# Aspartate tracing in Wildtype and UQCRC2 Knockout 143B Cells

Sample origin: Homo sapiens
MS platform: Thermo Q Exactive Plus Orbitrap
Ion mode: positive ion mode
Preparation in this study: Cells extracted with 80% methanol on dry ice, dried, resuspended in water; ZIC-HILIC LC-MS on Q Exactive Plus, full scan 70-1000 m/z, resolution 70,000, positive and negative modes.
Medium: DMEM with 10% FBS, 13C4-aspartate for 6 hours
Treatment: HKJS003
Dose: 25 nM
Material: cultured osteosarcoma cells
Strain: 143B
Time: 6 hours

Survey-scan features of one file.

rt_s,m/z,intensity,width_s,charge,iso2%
317,228.123,9.6e4,48,-,-
317,94.065,8.0e4,74,-,-
317,209.068,7.8e4,30,-,-
317,321.111,7.8e4,14,-,-
317,222.116,7.6e4,42,-,-
317,552.185,5.6e4,22,-,-
317,421.199,5.2e4,35,-,-
317,147.080,5.1e4,22,-,-
317,132.052,4.6e4,30,-,-
317,352.305,4.5e4,29,-,-
317,132.152,4.0e4,9,-,-
317,402.320,3.6e4,19,-,-
317,148.076,3.5e4,17,-,-
317,174.124,3.4e4,13,-,-
317,75.094,2.9e4,13,-,-
319,185.111,2.1e5,7,-,-
319,423.182,1.9e5,61,-,-
319,236.124,9.1e4,29,-,-
319,132.118,6.5e4,14,-,-
319,132.093,6.1e4,9,-,-
319,132.085,5.0e4,13,-,-
319,308.279,4.6e4,67,-,-
319,125.096,3.6e4,20,-,-
319,212.196,3.5e4,10,-,-
319,212.065,3.1e4,13,-,-
320,319.116,1.4e5,33,-,-
320,270.074,7.4e4,29,-,-
320,732.551,4.7e4,25,-,-
320,295.226,4.3e4,32,-,-
320,122.071,3.7e4,29,-,-
320,164.070,3.5e4,29,-,-
320,332.145,3.3e4,17,-,-
320,82.066,3.3e4,9,-,-
320,524.215,2.8e4,13,-,-
322,176.066,2.3e5,30,-,-
322,228.097,2.1e5,17,-,-
322,416.260,1.5e5,16,-,-
322,341.097,1.3e5,30,-,-
322,221.092,8.2e4,23,-,-
322,326.192,8.1e4,28,-,-
322,242.175,4.9e4,44,-,-
322,214.085,3.4e4,17,-,-
322,804.488,2.8e4,7,-,-
323,212.103,1.8e5,94,-,-
323,144.102,1.6e5,23,-,-
323,365.158,7.4e4,32,-,-
323,246.144,4.7e4,28,-,-
323,530.203,4.6e4,12,-,-
323,703.573,4.5e4,35,-,-
323,137.071,4.3e4,26,-,-
323,450.210,4.3e4,14,-,-
323,186.221,3.9e4,23,-,-
323,282.279,3.6e4,17,-,-
323,116.962,3.2e4,33,-,-
324,212.084,2.3e5,126,-,-
324,343.093,5.1e4,28,-,-
324,212.074,4.8e4,20,-,-
324,758.566,4.2e4,16,-,-
324,348.174,3.0e4,13,-,-
324,255.231,2.9e4,12,-,-
324,123.117,2.8e4,25,-,-
324,142.948,2.7e4,9,-,-
326,85.029,1.4e5,17,-,-
326,387.153,6.1e4,29,-,-
326,174.076,5.1e4,20,-,-
326,171.141,5.0e4,25,-,-
326,195.088,4.2e4,17,-,-
326,544.456,3.6e4,17,-,-
326,287.080,3.2e4,12,-,-
326,208.169,2.8e4,12,-,-
327,157.061,6.1e4,16,-,-
327,105.111,4.9e4,12,-,-
327,205.121,4.7e4,16,-,-
327,166.097,4.5e4,19,-,-
327,192.174,3.2e4,33,-,-
327,197.165,3.1e4,12,-,-
329,76.076,1.7e5,17,-,-
329,300.120,6.4e4,16,-,-
330,161.110,4.8e4,49,-,-
330,205.120,4.5e4,12,-,-
330,200.164,4.2e4,39,-,-
330,90.018,3.3e4,42,-,-
332,133.101,1.0e5,166,-,-
332,203.081,4.5e4,16,-,-
333,145.049,8.8e4,17,-,-
333,132.110,8.5e4,25,-,-
333,137.096,6.1e4,44,-,-
333,304.190,4.9e4,14,-,-
333,179.091,4.0e4,17,-,-
333,105.074,3.6e4,12,-,-
333,212.164,3.4e4,17,-,-
333,126.128,3.0e4,12,-,-
335,601.333,4.5e4,26,-,-
335,152.100,4.5e4,144,-,-
335,115.076,4.4e4,30,-,-
335,391.283,4.3e4,30,-,-
335,136.085,3.9e4,13,-,-
335,118.123,3.5e4,23,-,-
336,79.042,1.3e5,33,-,-
336,118.082,1.2e5,7,-,-
336,240.109,8.8e4,17,-,-
336,198.087,5.0e4,14,-,-
336,142.948,4.3e4,20,-,-
336,219.079,3.9e4,13,-,-
336,213.112,3.7e4,16,-,-
337,257.053,1.6e5,16,-,-
337,106.086,1.2e5,20,-,-
337,201.087,1.1e5,22,-,-
337,295.226,5.6e4,20,-,-
337,214.179,4.8e4,12,-,-
337,330.073,3.0e4,20,-,-
339,502.409,1.6e5,38,1,-
339,87.094,1.2e5,17,-,-
339,414.207,7.1e4,10,-,-
339,143.154,6.4e4,43,-,-
339,235.205,6.3e4,75,-,-
339,199.175,4.2e4,17,-,-
339,206.190,3.7e4,20,-,-
340,261.087,2.0e5,16,-,-
340,202.071,1.8e5,17,-,-
340,80.050,1.8e5,25,-,-
340,248.149,1.3e5,17,-,-
340,370.233,1.3e5,38,-,-
340,168.069,1.1e5,94,-,-
340,86.101,1.0e5,10,-,-
340,298.154,9.1e4,19,-,-
340,212.108,8.6e4,67,-,-
340,241.101,7.5e4,16,-,-
340,385.101,5.7e4,22,-,-
340,223.169,5.6e4,80,-,-
340,432.279,5.5e4,23,-,-
340,210.079,5.1e4,35,-,-
340,82.066,4.2e4,12,-,-
340,174.124,3.4e4,25,-,-
342,137.046,1.8e5,16,-,-
342,174.014,1.3e5,19,-,-
342,277.061,1.2e5,14,-,-
342,242.082,7.2e4,19,-,-
342,260.193,5.3e4,278,-,-
342,131.053,5.3e4,36,-,-
342,173.092,5.1e4,14,-,-
342,86.103,4.7e4,12,-,-
342,267.195,4.5e4,20,-,-
342,98.986,3.7e4,7,-,-
343,151.056,9.9e4,14,-,-
343,337.072,9.6e4,12,-,-
343,177.134,6.7e4,17,-,-
343,291.069,5.6e4,13,-,-
343,132.111,4.8e4,9,-,-
343,214.158,4.7e4,28,-,-
345,190.107,1.9e5,161,-,-
345,150.052,1.2e5,12,-,-
345,164.092,9.7e4,25,-,-
345,127.073,5.5e4,48,-,-
345,307.043,5.0e4,9,-,-
345,185.128,4.9e4,61,-,-
345,282.279,4.4e4,119,-,-
345,227.127,4.4e4,73,-,-
345,417.065,4.3e4,17,-,-
345,112.051,4.2e4,16,-,-
346,118.090,1.7e5,14,-,-
346,186.185,7.9e4,51,-,-
346,118.073,5.9e4,10,-,-
346,119.069,4.9e4,26,-,-
346,124.039,4.6e4,121,-,-
346,118.044,4.2e4,12,-,-
346,125.096,4.0e4,20,-,-
346,280.139,3.9e4,9,-,-
348,87.027,2.4e5,16,-,-
348,120.091,1.1e5,16,-,-
348,188.061,6.4e4,9,-,-
348,115.054,6.2e4,74,-,-
348,147.055,3.9e4,28,-,-
348,173.156,3.3e4,7,-,-
349,185.111,2.5e5,12,-,-
349,130.065,8.4e4,19,-,-
349,105.037,6.0e4,16,-,-
349,377.010,5.5e4,10,-,-
349,383.115,4.2e4,14,-,-
349,268.138,3.1e4,12,-,-
351,227.079,1.5e5,16,-,-
351,150.052,1.4e5,16,-,-
351,134.031,6.7e4,13,-,-
351,143.118,6.2e4,43,-,-
351,262.128,5.0e4,9,-,-
351,222.148,4.6e4,142,-,-
351,212.111,4.3e4,17,-,-
351,181.059,4.2e4,157,-,-
352,132.081,2.1e5,19,-,-
352,249.061,1.4e5,20,-,-
352,170.060,1.3e5,20,-,-
352,150.053,9.0e4,9,-,-
352,194.022,8.5e4,23,-,-
352,371.192,5.9e4,22,-,-
352,99.056,5.5e4,70,-,-
352,142.065,5.4e4,10,-,-
352,416.184,4.7e4,9,-,-
352,213.112,4.5e4,38,-,-
352,162.112,3.3e4,9,-,-
352,212.164,3.2e4,33,-,-
